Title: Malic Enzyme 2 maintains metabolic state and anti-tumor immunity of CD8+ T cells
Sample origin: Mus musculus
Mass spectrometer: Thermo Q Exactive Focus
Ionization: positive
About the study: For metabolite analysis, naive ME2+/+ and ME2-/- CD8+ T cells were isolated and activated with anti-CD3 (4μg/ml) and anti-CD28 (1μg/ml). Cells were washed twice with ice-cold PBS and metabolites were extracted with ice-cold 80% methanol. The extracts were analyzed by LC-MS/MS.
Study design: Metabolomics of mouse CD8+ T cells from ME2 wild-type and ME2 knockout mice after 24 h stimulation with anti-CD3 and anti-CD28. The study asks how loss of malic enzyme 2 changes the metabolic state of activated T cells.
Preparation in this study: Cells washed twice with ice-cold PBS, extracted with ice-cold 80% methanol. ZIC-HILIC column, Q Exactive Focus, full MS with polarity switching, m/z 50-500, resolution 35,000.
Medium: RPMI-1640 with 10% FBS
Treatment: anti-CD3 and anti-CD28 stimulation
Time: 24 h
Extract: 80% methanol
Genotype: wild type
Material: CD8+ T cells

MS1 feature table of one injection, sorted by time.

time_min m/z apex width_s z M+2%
2.86 399.027 2.6e5 12 - -
2.86 599.504 2.5e5 8 - -
2.86 491.367 1.8e5 9 - -
2.86 415.095 1.5e5 11 - -
2.87 522.171 4.7e5 13 - -
2.87 195.138 1.9e5 11 - -
2.87 295.202 1.3e5 6 - -
2.89 414.285 3.0e5 4 - -
2.89 788.537 2.8e5 11 2 -
2.89 779.514 2.4e5 6 - -
2.89 544.362 2.1e5 11 - -
2.89 377.045 1.8e5 5 - -
2.89 279.122 1.4e5 10 - -
2.90 581.366 7.0e5 13 - -
2.90 367.132 3.6e5 7 - -
2.90 147.065 3.4e5 13 - -
2.90 449.348 2.5e5 14 - -
2.90 532.357 2.5e5 7 - -
2.90 357.059 2.2e5 5 - -
2.90 194.162 1.8e5 19 - -
2.90 101.060 1.6e5 11 - -
2.90 158.154 1.6e5 8 - -
2.92 135.080 2.3e6 11 - -
2.92 921.475 1.3e6 15 1 24
2.92 537.340 7.9e5 15 - -
2.92 416.229 6.3e5 9 1 -
2.92 502.280 5.6e5 11 1 -
2.92 119.087 5.4e5 8 - -
2.92 415.230 5.0e5 11 - -
2.92 233.190 4.9e5 15 - -
2.92 428.309 4.6e5 14 - -
2.92 810.555 4.2e5 9 - -
2.92 642.370 3.9e5 11 - -
2.92 527.402 3.4e5 5 - -
2.92 664.500 3.2e5 5 - -
2.92 576.440 3.0e5 7 - -
2.92 635.456 2.8e5 8 - -
2.92 94.065 2.7e5 18 - -
2.92 442.367 1.6e5 11 - -
2.92 678.442 1.5e5 10 - -
2.93 73.941 7.7e5 8 - -
2.93 415.193 5.3e5 4 - -
2.93 867.371 5.1e5 6 - -
2.93 516.361 4.2e5 12 - -
2.93 431.094 4.2e5 12 - -
2.93 418.220 3.9e5 13 - -
2.93 277.216 3.8e5 13 - -
2.93 937.449 3.3e5 14 1 -
2.93 187.144 3.2e5 6 - -
2.93 832.562 3.1e5 7 2 -
2.93 679.482 3.0e5 6 - -
2.93 395.044 3.0e5 4 - -
2.93 291.116 2.6e5 5 - -
2.93 432.218 2.6e5 14 - -
2.93 272.185 2.6e5 6 - -
2.93 515.319 2.5e5 5 - -
2.93 286.274 2.5e5 5 - -
2.93 354.092 2.2e5 22 - -
2.93 249.206 2.2e5 13 - -
2.93 184.169 2.2e5 15 - -
2.93 103.803 2.2e5 13 - -
2.93 244.227 2.1e5 6 - -
2.93 883.108 2.0e5 6 - -
2.93 591.430 1.9e5 7 - -
2.93 435.246 1.8e5 14 - -
2.93 468.317 1.5e5 5 - -
2.93 570.457 1.5e5 6 - -
2.95 73.829 2.1e6 9 - -
2.95 114.037 1.3e6 5 - -
2.95 352.132 1.3e6 6 1 -
2.95 379.070 1.2e6 5 - -
2.95 603.410 1.0e6 10 1 -
2.95 373.061 1.0e6 5 - -
2.95 851.397 8.5e5 6 1 -
2.95 841.370 5.4e5 5 1 -
2.95 458.311 5.0e5 5 - -
2.95 686.396 4.8e5 6 - -
2.95 200.164 4.8e5 6 - -
2.95 442.065 4.4e5 5 - -
2.95 549.416 2.9e5 5 - -
2.95 801.498 2.7e5 8 - -
2.95 317.215 2.7e5 17 - -
2.95 708.529 2.2e5 5 - -
2.95 830.547 2.1e5 9 - -
2.95 404.236 1.8e5 9 - -
2.95 432.280 1.8e5 14 - -
2.95 172.152 1.4e5 5 - -
2.96 517.330 2.2e6 4 - -
2.96 83.613 1.5e6 10 - -
2.96 429.300 1.2e6 6 2 -
2.96 88.505 1.2e6 9 - -
2.96 691.187 1.2e6 4 - -
2.96 522.286 1.1e6 4 - -
2.96 307.111 1.1e6 7 - -
2.96 771.292 1.0e6 5 1 -
2.96 729.418 9.8e5 8 - -
2.96 625.392 8.3e5 13 1 -
2.96 773.445 8.0e5 11 - -
2.96 482.293 8.0e5 4 - -
2.96 669.419 7.5e5 10 1 -
2.96 189.069 7.4e5 5 - -
2.96 83.724 6.1e5 9 - -
2.96 713.445 5.5e5 13 - -
2.96 722.505 5.4e5 8 1 -
2.96 88.616 4.6e5 8 - -
2.96 891.106 3.8e5 4 - -
2.96 868.591 3.6e5 6 - -
2.96 464.047 3.5e5 4 - -
2.96 735.488 2.8e5 11 - -
2.96 648.440 2.4e5 6 - -
2.96 108.081 2.3e5 7 - -
2.98 442.800 8.9e5 6 - -
2.98 214.180 8.5e5 13 - -
2.98 93.396 7.2e5 7 - -
2.98 232.190 6.9e5 9 - -
2.98 540.437 5.0e5 8 - -
2.98 817.471 4.6e5 9 1 -
2.98 876.588 4.5e5 4 - -
2.98 98.288 4.4e5 4 - -
2.98 207.159 3.4e5 7 - -
2.98 185.115 3.3e5 7 - -
2.98 93.508 3.0e5 6 - -
2.99 972.646 2.2e6 5 1 -
2.99 163.133 1.5e6 7 - -
2.99 750.543 1.4e6 5 1 -
2.99 788.521 9.3e5 5 - -
2.99 464.813 8.6e5 4 - -
2.99 172.133 7.8e5 18 - -
2.99 898.604 4.5e5 5 2 -
2.99 107.070 4.1e5 6 - -
2.99 156.138 3.6e5 10 - -
2.99 122.096 3.2e5 10 - -
3.01 790.538 2.1e6 5 1 -
3.01 583.392 1.7e6 4 - -
3.01 331.109 1.3e6 5 - -
3.01 738.507 7.1e5 6 - -
3.01 774.543 7.0e5 4 - -
3.01 776.559 5.1e5 4 - -
3.02 87.176 2.2e6 5 - -
3.02 822.602 2.1e6 5 1 26
3.02 884.617 2.1e6 5 1 -
3.02 820.622 2.0e6 5 - -
3.02 790.573 1.9e6 5 1 -
3.02 92.733 1.8e6 4 - -
3.02 741.480 1.8e6 4 2 -
3.02 820.585 1.7e6 5 1 -
3.02 880.584 1.6e6 5 1 -
3.02 92.509 1.6e6 5 - -
3.02 89.730 1.6e6 5 - -
3.02 86.728 1.5e6 5 - -
3.02 719.465 1.5e6 4 2 -
3.02 87.175 1.5e6 5 - -
3.02 90.178 1.5e6 4 - -
3.02 95.400 1.5e6 5 - -
3.02 627.419 1.4e6 5 - -
3.02 718.574 1.3e6 5 1 -
3.02 605.405 1.2e6 5 2 -
3.02 728.522 1.2e6 4 - -
3.02 816.590 9.6e5 5 - -
3.02 374.363 8.8e5 4 - -
3.02 818.569 8.8e5 5 1 -
3.02 92.845 8.7e5 5 - -
3.02 90.066 8.6e5 5 - -
3.02 826.596 8.1e5 4 - -
3.02 83.838 8.0e5 4 - -
3.02 738.543 7.8e5 4 - -
3.02 92.621 7.8e5 4 - -
3.02 84.062 7.6e5 5 - -
3.02 88.290 7.5e5 5 - -
3.02 752.559 7.4e5 7 - -
3.02 85.399 7.1e5 4 - -
3.02 910.632 6.8e5 5 - -
3.02 84.621 6.7e5 4 - -
3.02 95.512 6.6e5 4 - -
3.02 86.840 6.5e5 4 - -
3.02 692.522 6.5e5 4 - -
3.02 92.285 6.4e5 4 - -
3.02 800.579 6.3e5 4 - -
3.02 822.635 6.2e5 5 - -
3.02 764.558 5.8e5 4 - -
3.02 275.272 5.3e5 5 - -
3.02 697.955 5.0e5 4 - -
3.04 678.506 2.3e6 5 1 -
3.04 664.527 2.2e6 4 - -
3.04 81.395 2.0e6 5 - -
3.04 807.521 1.9e6 5 2 -
3.04 785.506 1.9e6 4 2 -
3.04 772.586 1.8e6 5 - -
3.04 718.538 1.7e6 5 1 -
3.04 300.290 1.6e6 5 - -
3.04 84.509 1.6e6 4 - -
3.04 763.491 1.6e6 4 2 -
3.04 746.605 1.5e6 5 - -
3.04 84.397 1.5e6 5 - -
3.04 697.452 1.4e6 4 - -
3.04 720.554 1.1e6 4 - -
3.04 87.288 1.1e6 4 - -
3.04 81.506 9.9e5 4 - -
3.04 878.568 8.8e5 4 1 -
3.04 829.531 8.3e5 5 - -
3.04 821.531 7.9e5 5 - -
3.04 256.263 7.6e5 4 - -
3.04 675.942 7.3e5 4 - -
3.04 87.400 6.5e5 5 - -
3.04 873.558 6.5e5 4 2 -
3.04 304.284 5.5e5 6 - -
3.04 84.509 4.1e5 4 - -
3.04 778.010 4.0e5 4 - -
3.05 466.329 2.2e6 4 - -
3.05 398.326 2.2e6 5 - -
3.05 550.387 1.9e6 4 - -
3.05 548.371 1.9e6 3 1 -
3.05 572.371 1.4e6 3 - -
3.05 480.308 1.3e6 4 - -
3.05 828.552 1.3e6 5 1 -
3.05 675.544 1.2e6 3 - -
3.05 510.355 1.1e6 4 - -
3.05 424.342 1.0e6 4 - -
3.05 502.292 1.0e6 4 - -
3.05 504.306 9.1e5 4 - -
3.05 341.305 8.4e5 4 - -
3.05 852.046 8.2e5 5 - -
3.05 508.376 8.2e5 4 - -
3.05 570.355 8.2e5 4 - -
3.05 538.386 7.8e5 3 - -
3.05 464.313 7.0e5 3 - -
3.05 288.253 6.0e5 8 - -
3.05 268.263 5.6e5 4 - -
3.05 802.536 4.4e5 5 - -
3.05 820.526 3.3e5 6 - -
3.05 281.095 3.2e5 4 - -
3.07 329.316 2.3e6 4 - -
3.07 518.321 2.3e6 5 1 -
3.07 80.049 2.1e6 26 - -
3.07 372.311 1.7e6 4 1 -
3.07 520.340 9.0e5 4 - -
3.07 494.324 7.0e5 4 - -
3.07 434.312 5.3e5 16 - -
3.08 182.190 9.7e5 10 - -
3.08 240.232 5.6e5 5 - -
3.08 154.123 2.7e5 6 - -
3.08 340.394 2.2e5 4 - -
3.08 209.153 1.8e5 17 - -
3.10 218.211 1.7e6 5 1 -
3.10 301.285 1.3e6 5 1 -
3.10 297.026 9.1e5 21 - -
3.10 112.076 8.5e5 25 - -
3.10 72.081 7.5e5 24 - -
3.10 160.076 7.2e5 12 - -
3.10 530.348 6.0e5 12 - -
3.10 158.012 5.3e5 28 - -
3.10 490.459 3.5e5 5 - -
3.10 386.124 2.7e5 8 - -
3.10 485.504 2.7e5 5 - -
3.10 197.128 2.4e5 7 - -
3.10 360.362 2.4e5 4 - -
3.10 511.327 1.8e5 4 - -
3.10 203.062 1.4e5 17 - -
3.12 188.176 1.4e6 23 - -
3.12 219.110 4.0e5 9 - -
3.12 487.297 2.8e5 8 1 -
3.12 465.285 2.6e5 6 - -
3.12 142.035 2.6e5 26 - -
3.12 234.206 2.5e5 17 - -
3.12 337.201 2.2e5 10 - -
3.12 98.975 2.0e5 8 - -
3.12 740.465 1.9e5 7 - -
3.12 200.176 1.9e5 25 - -
3.12 186.112 1.8e5 21 - -
3.12 129.102 1.8e5 63 - -
3.12 346.132 1.7e5 5 - -
3.12 804.487 1.4e5 17 - -
3.12 321.131 1.4e5 5 - -
3.12 824.485 1.2e5 7 - -
3.13 158.165 6.1e5 25 - -
3.13 413.266 5.2e5 11 1 -
3.13 272.295 5.0e5 11 1 -
3.13 312.362 4.6e5 13 - -
3.13 444.379 4.4e5 28 - -
3.13 608.385 4.4e5 17 1 -
3.13 652.412 4.3e5 8 - -
3.13 443.272 3.8e5 6 - -
3.13 281.048 3.6e5 25 - -
3.13 648.380 3.5e5 18 1 -
3.13 692.406 3.5e5 17 - -
3.13 314.342 3.2e5 15 - -
3.13 736.433 3.1e5 8 1 -
3.13 421.259 3.1e5 9 2 -
3.13 124.087 3.1e5 33 - -
3.13 144.927 2.8e5 18 - -
3.13 780.459 2.2e5 8 - -
3.13 573.390 2.2e5 9 - -
3.13 467.301 2.1e5 5 - -
3.13 298.347 2.0e5 5 - -
3.13 379.249 1.8e5 6 - -
3.13 826.501 1.7e5 4 - -
3.13 381.384 1.5e5 9 - -
3.13 449.337 1.5e5 9 - -
3.13 399.748 1.5e5 6 - -
3.13 104.071 1.5e5 56 - -
3.13 542.336 1.5e5 4 - -
3.13 572.358 1.4e5 7 - -
3.13 527.661 1.4e5 16 - -
3.13 133.101 1.4e5 8 - -
3.13 423.275 1.3e5 6 - -
3.13 504.323 1.3e5 5 - -
3.13 132.102 1.1e5 47 - -
3.15 507.272 2.3e6 11 1 -
3.15 523.246 1.3e6 11 1 -
3.15 716.435 6.8e5 17 2 -
3.15 520.332 5.2e5 18 1 -
3.15 738.449 5.1e5 16 2 -
3.15 564.359 4.6e5 18 1 -
3.15 760.461 4.2e5 6 - -
3.15 91.054 3.2e5 12 - -
3.15 284.331 3.0e5 12 - -
3.15 212.237 2.8e5 10 - -
3.15 696.438 2.8e5 8 - -
3.15 782.475 2.7e5 14 2 -
3.15 392.287 2.7e5 10 - -
3.15 538.162 1.8e5 91 - -
3.15 401.262 1.7e5 5 - -
3.15 312.326 1.5e5 10 - -
3.15 157.084 1.4e5 5 - -
3.15 177.001 1.4e5 6 - -
3.15 342.373 1.2e5 4 - -
3.15 378.266 1.1e5 8 - -
3.16 694.422 6.5e5 16 2 -
3.16 408.308 2.7e5 23 - -
3.16 172.144 1.2e5 60 - -
3.18 650.396 6.6e5 18 2 -
3.18 672.409 6.5e5 19 2 -
3.18 286.310 6.2e5 14 - -
3.18 400.306 3.5e5 13 - -
3.18 545.350 3.2e5 11 - -
3.18 398.241 2.2e5 15 - -
3.18 402.358 1.8e5 10 - -
3.18 353.353 1.6e5 11 - -
3.18 386.399 1.5e5 5 - -
3.18 352.246 1.1e5 18 - -
3.19 453.167 2.1e6 15 1 7
3.19 460.269 1.2e6 16 1 -
3.19 628.383 5.2e5 20 2 -
3.19 584.356 4.4e5 19 2 -
3.19 531.351 2.5e5 9 - -
3.19 301.141 2.3e5 31 - -
3.19 263.056 1.4e5 17 - -
3.19 517.353 1.1e5 6 - -
3.19 471.331 1.1e5 6 - -
3.21 120.102 2.5e5 40 - -
3.21 502.280 1.8e5 12 - -
3.21 818.606 1.3e5 14 - -
3.21 353.091 1.3e5 14 - -
3.21 797.589 1.2e5 5 - -
3.21 749.531 1.2e5 17 - -
3.21 889.528 1.2e5 4 - -
3.21 791.541 1.1e5 14 - -
3.21 880.583 1.1e5 14 - -
3.22 706.538 3.9e5 6 1 -
3.22 663.454 3.6e5 116 - -
3.22 430.404 3.5e5 11 1 -
3.22 755.542 2.8e5 6 - -
3.22 884.593 2.1e5 7 1 -
3.22 83.060 1.8e5 46 - -
3.22 427.305 1.7e5 11 - -
3.22 744.590 1.6e5 5 - -
3.22 828.551 1.5e5 13 - -
3.22 721.507 1.5e5 24 - -
3.22 223.064 1.5e5 13 - -
3.22 793.593 1.5e5 9 - -
3.22 766.574 1.4e5 6 - -
3.22 84.286 1.3e5 5 - -
3.22 735.574 1.3e5 5 - -
3.22 435.316 1.1e5 12 - -
3.22 855.572 1.1e5 6 - -
3.22 597.340 1.1e5 8 - -
3.22 95.085 1.0e5 29 - -
3.22 84.510 1.0e5 4 - -
3.24 266.173 8.6e5 6 - -
3.24 318.300 8.4e5 5 1 -
3.24 476.306 6.0e5 22 1 -
3.24 400.342 5.4e5 5 - -
3.24 309.326 5.2e5 13 - -
3.24 344.228 4.6e5 37 1 -
3.24 122.081 4.6e5 45 - -
3.24 174.185 2.8e5 62 - -
3.24 300.290 1.8e5 5 - -
3.24 428.389 1.5e5 11 - -
3.24 217.107 1.2e5 30 - -
3.24 703.575 1.2e5 4 - -
3.24 478.108 1.2e5 5 - -
3.24 426.358 1.1e5 5 - -
3.24 449.287 1.1e5 9 - -
3.24 109.101 1.1e5 33 - -
3.24 434.244 1.0e5 11 - -
3.24 389.257 1.0e5 25 - -
3.25 281.295 1.1e6 11 1 -
3.25 456.126 5.9e5 8 1 -
3.25 355.063 4.9e5 23 - -
3.25 604.354 3.5e5 20 - -
